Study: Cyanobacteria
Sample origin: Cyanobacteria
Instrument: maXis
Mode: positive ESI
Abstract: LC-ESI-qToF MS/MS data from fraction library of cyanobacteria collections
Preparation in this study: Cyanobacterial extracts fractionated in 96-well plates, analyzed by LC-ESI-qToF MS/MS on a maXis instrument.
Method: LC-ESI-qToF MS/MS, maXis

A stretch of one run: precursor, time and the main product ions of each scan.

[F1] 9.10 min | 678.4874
<moz>422.289 423.294 424.293 449.289 678.494</moz>
<height>100 26 6 4 12</height>

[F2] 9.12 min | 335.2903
<moz>115.964 132.986 140.105 158.114 161.104 171.113 185.141 195.143 198.183 213.070 220.215 220.936 226.901 235.131 247.204 248.188 258.246 274.875 277.286 294.244 313.211 315.266 319.296 332.326 333.199 333.277 333.337 335.290</moz>
<height>7 7 14 13 11 8 10 7 7 6 6 7 8 6 6 9 7 7 7 9 7 6 7 5 6 25 10 100</height>

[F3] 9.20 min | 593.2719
<moz>156.885 157.117 262.246 267.096 332.216 340.366 372.835 408.289 420.851 421.233 422.238 460.223 461.230 461.266 462.235 476.251 479.231 492.246 492.289 494.566 495.567 505.222 522.304 532.240 533.147 533.258 534.256 535.258 535.308 565.244 565.275 567.287 572.307 591.264 591.380 593.276</moz>
<height>6 6 6 8 7 8 6 7 6 12 6 7 8 10 9 8 8 8 6 9 6 11 15 9 6 31 16 8 9 9 7 15 8 7 8 100</height>

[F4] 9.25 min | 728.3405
<moz>184.886 226.952 309.205 310.134 334.208 341.175 347.242 357.140 437.184 455.185 485.298 492.365 499.305 501.227 582.336 587.761 596.367 599.443 624.926 634.318 635.324 650.303 651.314 652.356 681.488 686.434 687.429 709.674 710.334 711.208 711.337 712.336 713.460 726.424 726.460 728.342</moz>
<height>9 8 24 8 10 8 8 8 8 9 10 10 9 15 11 11 9 9 9 10 17 10 16 8 10 13 8 8 100 11 28 14 9 8 14 33</height>

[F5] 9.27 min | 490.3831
<moz>142.055 214.094 216.925 226.952 230.918 234.183 251.207 259.210 279.196 280.190 288.926 305.229 338.168 345.154 348.104 381.317 382.887 405.207 405.299 421.264 424.720 430.799 435.846 442.193 451.313 452.510 456.733 459.293 487.345 488.336 488.369 490.388</moz>
<height>4 4 4 4 3 6 3 4 7 4 3 4 4 3 4 5 3 4 4 3 4 3 5 4 3 3 4 4 3 2 6 100</height>

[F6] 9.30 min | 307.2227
<moz>66.015 90.975 127.110 134.111 149.131 151.111 162.094 185.130 203.151 204.119 215.035 237.866 239.920 241.214 260.210 265.253 266.967 269.141 290.905 305.160 305.216 305.249 307.224</moz>
<height>3 3 3 3 3 3 4 3 3 3 4 3 3 3 3 3 3 3 3 11 6 8 100</height>

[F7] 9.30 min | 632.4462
<moz>158.964 162.941 195.995 212.207 219.038 220.932 226.954 234.181 271.890 279.198 294.942 300.922 301.214 303.230 320.218 323.221 336.250 354.264 354.314 362.919 379.215 421.257 422.257 423.257 430.910 467.355 498.901 595.430 611.235 624.315 628.898 629.369 630.433 630.501 632.449</moz>
<height>6 6 8 13 9 8 10 18 7 7 7 8 5 7 7 8 7 5 7 6 6 30 8 7 6 7 5 6 6 6 6 5 5 6 100</height>

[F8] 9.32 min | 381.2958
<moz>107.086 109.101 110.107 127.110 158.963 161.130 172.927 175.955 239.240 243.936 255.140 269.053 295.215 296.194 297.270 298.239 301.216 321.206 333.866 337.275 339.179 368.200 378.290 378.797 379.223 379.270 379.285 379.340 381.297</moz>
<height>2 11 3 2 2 2 3 2 2 2 3 2 3 2 2 2 2 2 2 3 2 2 3 3 2 3 2 2 100</height>

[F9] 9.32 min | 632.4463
<moz>150.132 158.125 158.961 226.955 233.141 234.179 235.185 237.019 278.201 288.921 301.213 331.163 362.926 363.199 376.310 403.238 421.256 422.263 423.257 430.913 498.906 504.228 520.160 539.247 540.242 573.454 591.392 613.393 629.276 629.543 630.242 630.532 632.451</moz>
<height>5 4 7 5 5 16 6 5 5 4 5 5 11 4 4 5 37 12 7 12 5 5 5 4 4 3 3 4 5 4 7 4 100</height>

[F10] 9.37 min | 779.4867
<moz>201.034 226.954 244.921 301.094 302.099 315.106 315.198 329.114 349.232 349.261 373.113 385.185 386.184 423.342 429.166 443.178 469.277 470.288 471.285 541.294 555.311 560.283 569.335 583.338 585.356 611.377 612.387 627.377 641.390 644.374 646.857 693.432 761.477 762.489 763.483 779.488</moz>
<height>4 3 3 4 3 4 4 4 4 7 4 7 4 4 3 4 16 4 4 11 6 8 3 7 3 8 7 4 7 6 5 4 16 5 4 100</height>

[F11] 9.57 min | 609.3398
<moz>128.952 136.090 142.125 156.101 167.069 252.166 252.878 270.971 306.896 323.141 421.235 422.238 423.255 447.189 448.263 465.225 474.202 477.264 487.239 495.264 502.489 507.258 522.007 522.294 523.294 535.303 553.274 554.286 577.862 581.307 582.310 587.716 606.292 606.363 607.285 609.339</moz>
<height>6 7 6 6 6 7 6 6 7 6 10 11 7 6 6 5 7 7 6 8 6 9 9 22 7 10 11 6 7 29 13 8 6 5 24 100</height>

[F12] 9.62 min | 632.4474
<moz>279.194 376.248 377.251 378.251 632.451</moz>
<height>12 100 21 3 46</height>

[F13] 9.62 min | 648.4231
<moz>111.089 135.006 154.101 156.104 158.968 164.071 173.097 189.242 249.114 290.230 295.164 298.896 301.254 304.219 305.170 306.890 307.162 311.268 321.863 334.223 355.265 366.213 369.175 387.673 392.224 393.224 395.226 395.293 397.806 406.190 442.875 503.239 528.935 603.227 645.832 648.432</moz>
<height>40 38 46 48 43 49 38 57 39 41 87 39 43 48 38 57 42 39 40 42 47 45 46 41 86 59 47 46 42 40 38 38 42 48 46 100</height>

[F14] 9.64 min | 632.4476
<moz>279.194 376.248 377.249 378.254 632.451</moz>
<height>9 100 28 4 43</height>

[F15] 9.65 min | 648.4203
<moz>158.967 162.089 251.125 274.212 275.218 276.207 290.213 304.218 309.129 313.216 322.191 335.221 360.250 362.088 370.183 377.245 392.222 393.228 394.214 427.719 442.874 514.871 523.256 536.957 539.039 571.214 616.635 637.005 645.437 648.424</moz>
<height>80 45 61 74 51 54 48 48 51 49 43 45 43 51 100 48 77 39 33 43 39 52 55 54 50 43 50 44 60 98</height>

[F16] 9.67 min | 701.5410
<moz>158.963 175.006 226.952 266.275 306.155 346.227 347.283 362.308 362.929 368.196 376.242 377.242 380.813 422.286 423.287 430.910 451.253 490.348 491.288 491.348 492.354 495.280 498.914 539.089 566.878 632.456 633.471 684.661 698.513 699.496 701.546</moz>
<height>7 8 6 7 9 8 9 7 12 9 19 9 7 11 14 19 7 60 7 20 10 9 7 7 8 6 7 8 8 8 100</height>

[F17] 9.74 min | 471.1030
<moz>116.054 117.051 128.144 129.153 157.048 162.903 172.117 173.119 193.917 210.075 210.155 226.946 233.056 242.288 261.146 268.024 269.079 286.035 287.035 288.035 314.849 330.667 334.816 396.160 407.185 423.146 462.917 468.305 468.372 468.501 468.550 471.107</moz>
<height>8 1 2 1 1 1 13 4 1 1 1 1 1 1 1 4 1 5 1 4 1 1 1 2 1 1 1 1 1 1 2 100</height>

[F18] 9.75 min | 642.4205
<moz>97.092 138.090 172.117 226.952 242.930 244.200 285.250 301.220 322.231 331.262 333.263 338.270 360.248 360.334 433.170 434.257 437.160 447.895 466.134 471.101 472.118 537.225 557.343 565.279 607.364 631.417 638.001 639.297 639.691 639.776 639.867 640.023 640.400 640.421 640.434 642.427</moz>
<height>7 7 8 6 6 7 8 11 9 7 14 8 12 9 8 7 7 6 6 9 7 7 7 6 6 6 7 9 9 9 8 7 8 7 14 100</height>

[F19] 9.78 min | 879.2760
<moz>158.964 172.117 200.949 226.953 287.036 288.038 306.890 311.939 318.227 336.844 339.172 366.236 405.889 428.259 447.886 456.839 468.557 470.113 470.791 471.104 472.108 473.107 474.105 475.101 476.107 538.000 540.292 619.912 638.237 644.644 668.875 690.842 740.826 770.456 782.892 815.529</moz>
<height>5 13 4 6 4 8 4 5 5 5 4 5 4 6 5 4 6 5 4 100 29 59 7 11 7 5 6 5 5 4 5 4 4 5 4 7</height>

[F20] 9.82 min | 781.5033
<moz>185.047 201.037 207.167 226.952 227.961 241.067 265.275 301.087 302.088 306.806 340.293 371.170 373.104 385.184 425.221 442.861 443.202 469.279 470.279 485.303 505.247 541.296 583.347 584.345 584.520 602.529 604.537 641.393 693.416 694.413 695.425 763.490 764.501 779.499 779.573 781.506</moz>
<height>4 5 4 13 4 4 4 7 6 4 4 4 7 4 4 6 4 23 5 4 4 12 6 4 8 16 4 4 31 7 7 14 10 9 6 100</height>

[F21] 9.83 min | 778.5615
<moz>109.026 191.146 259.216 264.267 282.277 285.241 292.213 301.091 302.094 328.253 359.095 373.109 411.198 429.168 431.361 438.346 439.376 447.284 469.272 470.270 479.336 495.152 541.295 584.513 602.531 603.536 611.363 612.376 618.505 619.331 641.387 652.418 693.418 694.423 764.497 778.571</moz>
<height>26 23 31 22 24 36 27 37 22 19 20 36 20 27 20 21 23 27 46 24 23 21 63 28 63 51 26 25 20 20 30 24 100 20 23 43</height>

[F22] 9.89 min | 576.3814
<moz>144.073 235.089 235.138 238.913 243.947 249.144 252.185 262.875 289.924 290.178 306.889 308.887 314.749 320.185 342.201 376.244 436.372 442.860 507.131 511.322 522.831 547.331 573.390 573.515 573.765 574.393 574.434 576.381</moz>
<height>7 7 7 8 7 7 8 6 9 7 6 7 7 10 7 9 7 11 7 7 8 8 12 9 7 5 7 100</height>

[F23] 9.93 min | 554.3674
<moz>133.085 148.932 203.077 216.925 221.143 226.951 256.984 320.169 329.148 341.341 352.821 375.195 413.284 492.534 543.393 543.892 551.382 551.619 551.903 552.369 554.372</moz>
<height>10 10 11 9 9 8 8 10 8 8 8 9 9 8 10 11 8 9 9 8 100</height>

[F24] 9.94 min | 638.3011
<moz>158.969 206.961 226.951 237.138 245.121 259.065 376.244 377.250 378.248 380.251 421.231 430.918 435.226 461.217 469.241 470.255 473.236 476.208 500.173 503.238 505.252 515.241 518.259 527.749 531.241 532.239 549.282 559.269 560.272 561.277 562.287 587.262 588.262 608.266 619.298 620.302</moz>
<height>23 23 35 21 22 27 27 33 39 21 24 34 22 21 22 23 29 22 26 34 23 24 21 21 27 24 39 100 54 47 30 51 28 25 67 24</height>

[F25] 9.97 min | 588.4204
<moz>142.914 151.939 169.077 196.092 207.149 295.289 320.862 323.921 327.099 338.273 376.244 377.247 378.247 379.811 379.908 544.341 554.371 554.638 554.871 555.382 570.803 585.548 588.422</moz>
<height>3 3 3 3 3 3 3 3 4 3 100 17 5 3 4 3 13 4 15 4 3 3 67</height>

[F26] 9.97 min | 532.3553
<moz>142.936 147.120 158.963 226.958 231.096 298.159 329.229 330.242 358.261 380.281 426.780 430.916 482.211 491.124 496.835 521.370 521.880 529.361 529.395 530.353 530.385 530.515 532.359</moz>
<height>9 15 10 14 8 12 10 11 12 9 10 7 8 8 8 10 9 14 12 10 14 12 100</height>

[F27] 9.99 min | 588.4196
<moz>123.111 151.055 174.114 252.185 256.263 264.925 298.210 307.224 313.278 317.903 320.866 358.235 376.246 376.294 377.248 388.853 412.070 423.169 436.160 439.705 443.724 453.882 497.301 512.204 521.321 548.034 553.364 554.378 554.876 555.385 561.120 574.871 584.898 585.380 586.369 588.424</moz>
<height>6 4 4 4 5 4 4 4 4 4 4 4 100 4 25 7 5 4 5 4 6 4 4 4 6 4 5 12 4 5 4 5 4 5 4 60</height>

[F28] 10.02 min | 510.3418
<moz>116.054 158.966 172.113 188.107 243.286 329.236 336.789 374.882 404.794 442.878 472.099 475.791 499.348 507.317 507.580 508.401 508.580 510.345</moz>
<height>6 7 13 9 7 7 8 8 8 8 8 7 13 8 6 7 89 100</height>

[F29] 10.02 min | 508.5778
<moz>109.101 116.056 158.964 182.889 212.039 221.135 222.970 226.951 238.971 271.319 284.296 304.197 304.971 306.900 329.227 371.166 373.208 374.894 375.345 416.855 426.127 429.164 460.653 464.514 476.486 504.214 504.822 508.583</moz>
<height>17 12 15 13 16 15 14 16 13 13 12 17 16 16 14 17 16 14 14 12 13 12 12 13 16 13 16 100</height>

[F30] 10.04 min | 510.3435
<moz>91.980 116.052 174.932 205.113 226.954 238.907 257.310 306.898 336.802 354.816 373.220 381.315 381.727 381.825 386.029 393.814 422.168 471.095 492.536 499.862 501.836 504.769 507.308 507.554 508.312 508.366 508.580 510.346</moz>
<height>8 9 6 7 7 7 7 7 5 7 10 6 6 7 6 6 6 6 6 8 7 8 5 7 6 14 75 100</height>
